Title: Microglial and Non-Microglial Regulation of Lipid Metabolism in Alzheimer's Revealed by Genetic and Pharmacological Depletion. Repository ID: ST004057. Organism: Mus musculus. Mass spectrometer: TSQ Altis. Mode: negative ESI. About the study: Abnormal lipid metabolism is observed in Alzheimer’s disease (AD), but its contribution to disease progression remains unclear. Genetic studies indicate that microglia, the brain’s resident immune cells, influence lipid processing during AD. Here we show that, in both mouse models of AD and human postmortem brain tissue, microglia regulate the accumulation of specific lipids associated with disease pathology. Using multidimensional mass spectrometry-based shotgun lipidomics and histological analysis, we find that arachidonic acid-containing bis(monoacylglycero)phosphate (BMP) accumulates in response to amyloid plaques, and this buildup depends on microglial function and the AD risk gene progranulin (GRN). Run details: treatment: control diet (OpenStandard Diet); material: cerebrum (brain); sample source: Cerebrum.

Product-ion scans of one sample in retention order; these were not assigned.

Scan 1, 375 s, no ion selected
S 30-100%: 550.5081 / 564.4606
M 10-30%: 552.4183 / 565.6257
W 0-10%: 551.7321 / 611.5084 / 620.5009 / 623.3333 / 646.7231 / 647.4176

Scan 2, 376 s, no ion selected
S 30-100%: 550.5433 / 564.4536 / 565.4380
W 0-10%: 511.6667 / 551.6263 / 566.2500 / 619.8333 / 636.3333 / 640.5013 / 646.7528

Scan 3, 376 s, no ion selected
S 30-100%: 550.4025 / 564.4912
M 10-30%: 518.0833 / 551.4619 / 565.5750 / 606.4171 / 618.8333 / 656.5907
W 0-10%: 579.8333 / 679.7508

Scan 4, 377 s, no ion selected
S 30-100%: 550.3470 / 564.4485
M 10-30%: 551.3978 / 565.3719 / 566.3776 / 580.2547 / 646.7650
W 0-10%: 557.6672 / 572.5000 / 577.2512

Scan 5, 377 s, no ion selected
S 30-100%: 550.5101 / 564.4320 / 591.3333
M 10-30%: 551.4299 / 563.5000 / 588.4214
W 0-10%: 515.2598 / 536.2527 / 565.6502 / 648.5000

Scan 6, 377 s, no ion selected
S 30-100%: 550.4755 / 564.4926
M 10-30%: 551.4948 / 565.5203 / 566.5562 / 646.5355 / 647.3826
W 0-10%: 561.2500 / 603.2500 / 645.5859

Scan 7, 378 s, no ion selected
S 30-100%: 550.4558 / 564.4039 / 565.3961
M 10-30%: 646.8312 / 654.2554
W 0-10%: 536.7010 / 551.3517 / 556.2500 / 618.6677 / 634.6683

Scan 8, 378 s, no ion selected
S 30-100%: 550.4845 / 564.4485
M 10-30%: 551.4302 / 565.4227
W 0-10%: 566.5833 / 646.7817 / 648.6667

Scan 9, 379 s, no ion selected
S 30-100%: 564.4749
M 10-30%: 550.6020 / 551.4001 / 565.5162 / 566.5864 / 646.6320
W 0-10%: 519.4167 / 536.4174 / 605.6687 / 659.4167

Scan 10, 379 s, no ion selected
S 30-100%: 550.3557 / 551.5702 / 564.4512
M 10-30%: 565.4273 / 647.4661
W 0-10%: 505.0000 / 537.3338 / 566.7594 / 606.5000 / 663.5833

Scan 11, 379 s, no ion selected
S 30-100%: 550.4596 / 564.5154 / 565.3674
M 10-30%: 551.5828 / 567.3389 / 646.5499
W 0-10%: 592.5833 / 647.7500 / 677.3922

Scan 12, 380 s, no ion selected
S 30-100%: 550.3472 / 564.4715
M 10-30%: 551.3157 / 552.3644 / 566.5833
W 0-10%: 565.5553 / 646.5436 / 671.4196 / 686.3351
